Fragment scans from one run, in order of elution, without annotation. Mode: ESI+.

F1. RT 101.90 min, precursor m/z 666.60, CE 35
232.97 ... 66
313.26 ... 52
385.05 ... 69
401.47 ... 37
421.35 ... 100
439.60 ... 91
443.35 ... 42
536.32 ... 54
596.57 ... 57
603.71 ... 33
618.18 ... 45
621.43 ... 32
624.85 ... 40
649.63 ... 73

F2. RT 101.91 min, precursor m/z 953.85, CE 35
330.32 ... 13
355.31 ... 19
374.27 ... 8
408.36 ... 14
435.18 ... 23
478.44 ... 50
586.26 ... 22
653.53 ... 20
698.66 ... 19
699.55 ... 21
727.05 ... 16
757.15 ... 6
825.61 ... 11
832.28 ... 34
891.11 ... 15
922.46 ... 8
936.10 ... 44
937.83 ... 100
953.79 ... 21

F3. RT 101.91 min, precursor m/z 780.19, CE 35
284.08 ... 22
498.85 ... 100
632.42 ... 25
657.32 ... 93
676.98 ... 81
730.84 ... 50
743.54 ... 41

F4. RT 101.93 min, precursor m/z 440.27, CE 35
130.94 ... 11
159.25 ... 8
162.14 ... 5
163.26 ... 13
216.92 ... 20
256.13 ... 5
263.13 ... 30
277.23 ... 25
284.39 ... 15
295.36 ... 16
333.32 ... 10
345.24 ... 4
350.73 ... 10
353.28 ... 16
356.05 ... 4
375.18 ... 16
386.35 ... 8
388.34 ... 6
389.33 ... 11
393.24 ... 28
393.94 ... 5
405.02 ... 50
409.48 ... 20
412.27 ... 7
421.49 ... 77
422.36 ... 100
423.48 ... 36

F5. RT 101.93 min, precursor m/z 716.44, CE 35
211.16 ... 3
249.27 ... 2
267.21 ... 3
347.23 ... 4
357.30 ... 3
363.24 ... 6
375.03 ... 3
388.52 ... 3
409.44 ... 4
414.23 ... 2
417.28 ... 3
419.33 ... 3
421.71 ... 3
442.31 ... 8
445.31 ... 2
449.41 ... 4
461.15 ... 3
463.19 ... 12
490.49 ... 6
507.37 ... 8
593.42 ... 3
595.45 ... 11
604.36 ... 2
606.68 ... 8
611.33 ... 9
612.39 ... 9
645.58 ... 8
655.45 ... 7
659.44 ... 2
670.98 ... 7
680.34 ... 7
681.41 ... 3
684.68 ... 2
697.65 ... 29
698.37 ... 4
699.30 ... 100

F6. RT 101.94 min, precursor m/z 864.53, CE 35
308.85 ... 2
311.49 ... 6
329.10 ... 29
397.51 ... 9
401.03 ... 6
416.73 ... 5
446.01 ... 12
449.28 ... 4
477.41 ... 16
524.51 ... 3
537.65 ... 3
538.35 ... 2
544.88 ... 7
567.23 ... 14
579.55 ... 3
580.34 ... 3
612.63 ... 5
615.39 ... 7
639.10 ... 4
641.74 ... 11
668.73 ... 2
699.52 ... 10
700.51 ... 7
712.42 ... 13
727.55 ... 3
737.89 ... 6
743.32 ... 98
801.77 ... 7
803.17 ... 11
814.56 ... 21
832.38 ... 6
833.14 ... 10
845.63 ... 5
846.71 ... 13
847.35 ... 100
864.80 ... 12

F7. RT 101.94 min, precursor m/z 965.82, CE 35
268.12 ... 36
513.62 ... 100
530.13 ... 41
683.62 ... 20
686.30 ... 31
697.37 ... 59
737.41 ... 72
766.02 ... 95
835.91 ... 27
947.62 ... 39
966.15 ... 97

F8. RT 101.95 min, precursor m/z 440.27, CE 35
146.94 ... 2
150.81 ... 3
159.08 ... 22
162.07 ... 5
166.54 ... 5
178.87 ... 7
185.22 ... 5
213.42 ... 6
215.33 ... 2
216.30 ... 4
227.22 ... 4
229.29 ... 7
263.33 ... 4
265.37 ... 12
269.41 ... 8
280.09 ... 6
281.29 ... 3
295.19 ... 10
323.07 ... 6
347.39 ... 4
353.27 ... 4
354.17 ... 7
365.89 ... 10
366.92 ... 7
369.92 ... 2
379.36 ... 6
386.59 ... 5
388.01 ... 5
389.11 ... 5
394.41 ... 3
399.18 ... 4
405.15 ... 13
408.28 ... 7
409.25 ... 34
422.24 ... 100
423.14 ... 33

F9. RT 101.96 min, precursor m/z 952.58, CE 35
293.01 ... 4
296.66 ... 2
311.36 ... 2
353.18 ... 4
371.47 ... 4
431.09 ... 27
449.39 ... 3
479.01 ... 3
619.50 ... 11
683.60 ... 15
697.37 ... 31
698.00 ... 6
698.70 ... 8
708.32 ... 4
729.28 ... 16
738.76 ... 5
903.21 ... 19
910.07 ... 11
933.89 ... 28
935.25 ... 70
936.01 ... 100
936.81 ... 28
952.63 ... 6

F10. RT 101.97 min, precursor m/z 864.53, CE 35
319.12 ... 5
372.95 ... 11
521.41 ... 14
585.57 ... 13
634.35 ... 7
731.86 ... 12
740.30 ... 6
743.05 ... 9
847.33 ... 100

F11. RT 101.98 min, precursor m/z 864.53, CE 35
265.02 ... 8
279.17 ... 12
311.17 ... 21
330.85 ... 15
338.47 ... 17
367.44 ... 17
415.66 ... 20
477.52 ... 34
549.16 ... 4
551.32 ... 7
593.75 ... 24
610.28 ... 9
612.03 ... 4
639.70 ... 8
660.54 ... 5
671.25 ... 15
697.12 ... 10
741.10 ... 9
743.20 ... 25
806.94 ... 42
807.86 ... 44
819.61 ... 47
847.24 ... 100

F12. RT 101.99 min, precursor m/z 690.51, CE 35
334.24 ... 66
406.59 ... 100
434.79 ... 56
439.35 ... 23
453.09 ... 28
547.05 ... 96
558.13 ... 37
583.60 ... 33
588.97 ... 82
601.93 ... 19
606.77 ... 49
619.15 ... 46
641.78 ... 59
655.11 ... 22
659.21 ... 29
671.90 ... 38
673.30 ... 40

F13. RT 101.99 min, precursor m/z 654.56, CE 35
265.53 ... 24
333.70 ... 8
335.50 ... 20
371.63 ... 10
383.61 ... 13
384.27 ... 18
405.00 ... 6
432.53 ... 13
471.04 ... 5
593.45 ... 21
605.40 ... 9
623.27 ... 32
626.26 ... 16
636.71 ... 100

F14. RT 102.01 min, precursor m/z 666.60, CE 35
252.30 ... 7
277.24 ... 11
311.27 ... 44
343.22 ... 11
353.28 ... 21
361.64 ... 6
402.26 ... 25
406.78 ... 11
409.68 ... 10
425.01 ... 19
442.20 ... 23
453.60 ... 7
479.24 ... 10
498.52 ... 29
509.03 ... 27
510.91 ... 12
526.10 ... 13
565.33 ... 12
580.80 ... 27
599.45 ... 6
603.38 ... 24
610.45 ... 37
617.47 ... 40
631.18 ... 7
634.42 ... 20
648.00 ... 69
648.97 ... 33
649.62 ... 100

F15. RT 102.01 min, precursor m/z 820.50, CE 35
268.79 ... 2
315.39 ... 11
363.54 ... 3
401.26 ... 12
431.45 ... 7
460.25 ... 6
507.38 ... 6
611.40 ... 19
699.39 ... 100
725.79 ... 15
770.38 ... 6
801.75 ... 12
803.31 ... 78

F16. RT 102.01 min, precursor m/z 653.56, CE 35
212.86 ... 6
214.81 ... 17
219.05 ... 15
229.16 ... 13
244.08 ... 13
340.37 ... 10
341.24 ... 20
371.20 ... 47
372.48 ... 11
373.17 ... 11
382.94 ... 25
383.59 ... 35
384.44 ... 21
388.95 ... 54
425.70 ... 34
429.60 ... 10
443.63 ... 13
571.69 ... 27
590.97 ... 6
594.44 ... 30
600.82 ... 6
605.59 ... 18
623.65 ... 20
636.79 ... 100
637.57 ... 54

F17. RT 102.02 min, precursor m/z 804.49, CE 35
265.13 ... 33
280.91 ... 37
358.83 ... 38
361.03 ... 12
379.23 ... 17
391.62 ... 15
549.30 ... 17
579.02 ... 74
589.44 ... 27
594.89 ... 51
636.99 ... 43
683.54 ... 64
732.59 ... 25
743.68 ... 32
758.44 ... 62
787.31 ... 100

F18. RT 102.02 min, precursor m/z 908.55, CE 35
297.42 ... 11
309.12 ... 17
355.57 ... 35
373.44 ... 8
421.48 ... 5
432.94 ... 3
462.44 ... 5
479.51 ... 8
521.23 ... 2
577.98 ... 13
595.51 ... 16
619.39 ... 3
655.65 ... 7
734.01 ... 11
745.91 ... 5
759.62 ... 10
787.28 ... 56
802.89 ... 3
821.02 ... 5
838.80 ... 25
881.64 ... 15
891.30 ... 100
891.95 ... 8

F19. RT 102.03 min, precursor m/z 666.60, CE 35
249.28 ... 61
254.75 ... 36
291.23 ... 16
335.49 ... 100
339.32 ... 87
376.87 ... 53
514.85 ... 42
553.13 ... 90
630.42 ... 51
648.96 ... 55
649.75 ... 58

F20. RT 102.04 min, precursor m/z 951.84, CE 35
387.28 ... 5
431.12 ... 8
445.32 ... 1
447.71 ... 3
451.18 ... 1
465.56 ... 3
473.19 ... 2
489.32 ... 8
503.23 ... 6
591.34 ... 2
601.36 ... 4
697.64 ... 3
701.43 ... 11
724.17 ... 2
763.60 ... 6
785.81 ... 1
934.06 ... 8
935.82 ... 100
936.44 ... 2
949.72 ... 4

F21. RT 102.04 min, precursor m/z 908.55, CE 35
269.41 ... 6
282.79 ... 30
292.66 ... 14
373.33 ... 35
403.20 ... 18
563.19 ... 5
609.18 ... 41
611.42 ... 25
655.26 ... 50
683.60 ... 24
698.82 ... 8
787.62 ... 100
847.59 ... 12
891.32 ... 67

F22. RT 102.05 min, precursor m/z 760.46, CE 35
269.37 ... 7
288.19 ... 9
295.45 ... 7
315.10 ... 3
353.55 ... 2
373.21 ... 5
417.11 ... 7
445.28 ... 5
457.39 ... 2
458.87 ... 8
497.48 ... 6
506.85 ... 25
523.60 ... 5
527.64 ... 4
550.91 ... 8
639.22 ... 9
640.97 ... 2
656.36 ... 4
667.43 ... 6
699.45 ... 16
711.44 ... 3
724.76 ... 9
742.73 ... 3
743.40 ... 100

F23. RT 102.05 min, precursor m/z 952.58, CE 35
401.55 ... 2
431.18 ... 3
432.09 ... 3
447.18 ... 3
449.56 ... 5
457.63 ... 1
477.36 ... 6
503.42 ... 1
594.95 ... 2
607.67 ... 5
611.39 ... 3
618.79 ... 2
653.44 ... 2
695.52 ... 3
701.22 ... 21
702.56 ... 4
794.58 ... 2
831.56 ... 10
917.37 ... 4
933.58 ... 6
934.68 ... 8
935.91 ... 100
936.84 ... 18

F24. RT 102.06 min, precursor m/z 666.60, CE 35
263.42 ... 28
275.34 ... 35
283.16 ... 9
304.02 ... 12
333.38 ... 5
346.93 ... 14
351.38 ... 14
353.29 ... 10
449.28 ... 14
476.51 ... 37
515.68 ... 28
519.57 ... 19
523.41 ... 5
532.78 ... 15
583.26 ... 15
603.47 ... 14
617.27 ... 68
620.94 ... 17
625.31 ... 9
631.51 ... 40
635.60 ... 36
648.07 ... 54
649.55 ... 100

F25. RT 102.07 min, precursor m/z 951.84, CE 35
305.89 ... 7
390.86 ... 8
431.07 ... 13
437.22 ... 25
697.50 ... 18
701.60 ... 36
906.70 ... 34
933.40 ... 17
935.86 ... 100

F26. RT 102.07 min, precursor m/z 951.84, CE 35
313.11 ... 8
329.61 ... 6
403.14 ... 5
431.52 ... 7
432.35 ... 4
433.36 ... 11
448.47 ... 4
449.10 ... 6
476.91 ... 5
507.28 ... 4
587.41 ... 8
677.46 ... 7
683.29 ... 7
764.49 ... 11
864.58 ... 6
935.28 ... 57
936.19 ... 38
937.05 ... 100

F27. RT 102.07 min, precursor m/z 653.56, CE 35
265.22 ... 11
313.13 ... 16
355.45 ... 13
373.13 ... 13
383.35 ... 31
389.26 ... 6
403.67 ... 7
406.77 ... 15
425.39 ... 10
444.54 ... 11
523.98 ... 31
599.84 ... 17
607.63 ... 6
635.58 ... 100

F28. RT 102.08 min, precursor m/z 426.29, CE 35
270.20 ... 42
279.22 ... 26
282.16 ... 33
314.96 ... 100
321.52 ... 13
359.23 ... 12
381.49 ... 46
384.97 ... 47
390.38 ... 26
391.17 ... 14
395.04 ... 44
408.39 ... 35
409.48 ... 62

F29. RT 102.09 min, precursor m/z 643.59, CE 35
335.31 ... 13
393.20 ... 8
429.01 ... 7
433.01 ... 23
433.97 ... 8
482.43 ... 10
492.47 ... 17
508.31 ... 22
557.32 ... 31
567.90 ... 11
573.10 ... 7
576.48 ... 27
594.67 ... 11
625.45 ... 100
626.23 ... 55

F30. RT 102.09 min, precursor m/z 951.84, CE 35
442.29 ... 14
701.33 ... 9
702.11 ... 6
812.53 ... 17
864.04 ... 9
932.94 ... 48
935.97 ... 100

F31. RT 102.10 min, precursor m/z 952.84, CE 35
266.74 ... 15
373.46 ... 15
431.31 ... 4
477.02 ... 12
480.10 ... 17
697.95 ... 25
727.53 ... 16
734.30 ... 11
831.50 ... 34
860.85 ... 12
916.55 ... 6
918.96 ... 14
934.99 ... 50
935.99 ... 56
936.89 ... 100

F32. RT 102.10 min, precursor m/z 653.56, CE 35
192.00 ... 9
204.89 ... 4
209.34 ... 4
215.30 ... 3
219.07 ... 4
247.83 ... 2
252.41 ... 4
265.26 ... 7
291.43 ... 7
292.25 ... 3
322.94 ... 3
328.44 ... 8
333.08 ... 14
338.14 ... 8
344.27 ... 5
355.51 ... 3
371.29 ... 4
383.47 ... 18
389.47 ... 28
399.26 ... 3
401.56 ... 3
403.44 ... 6
407.61 ... 4
425.42 ... 8
439.50 ... 4
443.77 ... 8
455.70 ... 8
471.48 ... 6
491.40 ... 8
526.75 ... 7
565.09 ... 8
567.49 ... 16
597.33 ... 8
599.50 ... 3
621.32 ... 6
635.71 ... 100

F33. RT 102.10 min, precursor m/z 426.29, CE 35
128.09 ... 18
201.37 ... 26
202.82 ... 12
256.24 ... 17
332.12 ... 11
339.27 ... 6
342.89 ... 6
351.30 ... 31
353.18 ... 14
356.23 ... 13
365.31 ... 20
376.87 ... 9
381.34 ... 9
390.27 ... 6
395.29 ... 23
408.11 ... 100
409.01 ... 12

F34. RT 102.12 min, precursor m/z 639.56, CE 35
189.42 ... 5
201.01 ... 5
215.13 ... 11
219.03 ... 7
249.46 ... 11
291.87 ... 5
299.08 ... 9
325.19 ... 7
327.15 ... 5
360.46 ... 5
367.58 ... 12
369.25 ... 10
371.27 ... 47
372.31 ... 5
373.06 ... 13
389.26 ... 50
396.96 ... 9
407.17 ... 9
430.23 ... 18
439.53 ... 10
443.60 ... 7
447.10 ... 12
449.31 ... 5
459.42 ... 9
475.06 ... 7
481.23 ... 7
551.38 ... 4
585.48 ... 15
591.12 ... 5
593.24 ... 7
604.44 ... 5
608.63 ... 5
611.65 ... 53
621.52 ... 100
622.97 ... 4
637.80 ... 6

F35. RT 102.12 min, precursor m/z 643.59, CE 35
286.93 ... 12
327.65 ... 20
433.20 ... 100
573.15 ... 35
599.35 ... 25
608.43 ... 19
625.29 ... 95
625.97 ... 11

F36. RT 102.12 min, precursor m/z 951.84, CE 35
313.08 ... 12
329.59 ... 13
353.08 ... 58
432.45 ... 32
461.18 ... 5
475.20 ... 21
477.28 ... 12
563.08 ... 25
601.63 ... 18
680.77 ... 9
727.21 ... 6
830.83 ... 31
934.89 ... 5
936.15 ... 46
937.05 ... 100

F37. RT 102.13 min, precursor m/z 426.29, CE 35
133.04 ... 8
167.07 ... 10
174.11 ... 8
197.10 ... 7
213.06 ... 5
214.66 ... 3
221.31 ... 4
227.05 ... 7
243.06 ... 8
245.55 ... 5
249.14 ... 7
281.19 ... 18
285.24 ... 8
287.10 ... 5
309.47 ... 5
314.85 ... 13
319.12 ... 9
324.73 ... 4
336.27 ... 9
337.68 ... 10
339.32 ... 25
349.25 ... 13
353.86 ... 10
355.40 ... 10
356.48 ... 20
364.52 ... 7
365.55 ... 11
376.01 ... 12
377.43 ... 15
379.72 ... 4
380.68 ... 4
391.18 ... 11
395.17 ... 10
407.66 ... 71
408.43 ... 100
409.51 ... 23

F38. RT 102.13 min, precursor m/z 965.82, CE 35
306.31 ... 40
365.00 ... 44
523.58 ... 97
608.28 ... 56
635.30 ... 69
699.83 ... 32
726.55 ... 31
737.56 ... 89
755.58 ... 37
838.54 ... 96
895.88 ... 100
908.14 ... 27
947.73 ... 24
948.91 ... 64
949.87 ... 22

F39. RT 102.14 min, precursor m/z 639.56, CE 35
205.00 ... 4
215.33 ... 9
219.04 ... 11
272.99 ... 5
287.44 ... 10
289.46 ... 6
301.24 ... 21
303.31 ... 17
313.18 ... 13
315.11 ... 7
351.49 ... 6
371.40 ... 62
389.19 ... 43
406.34 ... 11
416.67 ... 8
425.40 ... 4
518.47 ... 19
568.90 ... 7
573.69 ... 5
596.66 ... 40
611.47 ... 62
621.56 ... 100

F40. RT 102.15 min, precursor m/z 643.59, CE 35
193.13 ... 17
228.70 ... 42
244.99 ... 35
248.20 ... 18
287.78 ... 30
305.51 ... 26
317.58 ... 22
407.60 ... 18
430.47 ... 17
434.33 ... 26
531.43 ... 22
572.94 ... 18
590.36 ... 70
594.16 ... 75
607.96 ... 18
611.76 ... 24
612.57 ... 12
625.41 ... 73
626.17 ... 100
627.05 ... 13

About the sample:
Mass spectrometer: LTQ-FT (Thermo Fisher Scientific)
Sample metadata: blank or medium control
Dataset: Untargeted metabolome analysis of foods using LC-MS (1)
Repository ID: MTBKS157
